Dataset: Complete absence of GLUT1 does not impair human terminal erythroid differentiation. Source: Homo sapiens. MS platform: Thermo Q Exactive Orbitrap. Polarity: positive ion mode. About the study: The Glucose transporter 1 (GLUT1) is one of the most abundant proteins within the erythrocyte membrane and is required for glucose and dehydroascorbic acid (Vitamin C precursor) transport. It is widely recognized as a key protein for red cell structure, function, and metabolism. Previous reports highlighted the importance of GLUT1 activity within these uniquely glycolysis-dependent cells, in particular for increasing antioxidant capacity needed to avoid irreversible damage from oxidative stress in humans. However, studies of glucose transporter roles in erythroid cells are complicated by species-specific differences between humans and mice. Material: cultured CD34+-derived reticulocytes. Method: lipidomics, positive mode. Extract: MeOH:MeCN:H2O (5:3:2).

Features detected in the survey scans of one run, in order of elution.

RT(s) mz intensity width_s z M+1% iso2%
264 196.133 4.8e4 93 - - -
264 200.128 3.1e4 70 - - -
264 193.086 2.9e4 36 - - -
264 213.159 2.4e4 26 - - -
266 304.175 3.6e4 85 - - -
266 151.075 3.2e4 82 - - -
266 309.169 2.7e4 70 - - -
266 254.139 2.4e4 17 - - -
267 228.020 1.2e5 77 - - -
267 195.138 6.2e4 106 - - -
267 175.112 4.3e4 99 - - -
267 291.083 3.5e4 59 - - -
267 218.010 3.5e4 99 - - -
267 225.112 3.3e4 72 - - -
267 339.180 3.2e4 76 - - -
267 271.154 3.2e4 95 - - -
267 316.212 2.7e4 13 - - -
267 180.138 2.6e4 59 - - -
267 159.042 2.5e4 18 - - -
268 170.154 1.2e5 90 - - -
268 193.006 1.2e5 65 - - -
268 265.143 7.0e4 99 - - -
268 348.201 4.6e4 82 - - -
268 255.159 4.5e4 87 - - -
268 341.196 4.1e4 98 - - -
268 332.170 3.0e4 81 - - -
268 267.195 2.9e4 74 - - -
268 353.341 2.5e4 82 - - -
268 320.170 2.4e4 12 - - -
268 368.425 2.4e4 10 - - -
268 164.107 2.2e4 10 - - -
268 425.363 2.1e4 20 - - -
268 353.196 2.0e4 12 - - -
270 171.102 6.4e4 99 - - -
270 182.190 3.8e4 103 - - -
270 269.138 3.5e4 89 - - -
270 313.164 3.3e4 78 - - -
270 168.158 3.0e4 102 - - -
270 299.185 2.9e4 70 - - -
270 218.106 2.3e4 13 - - -
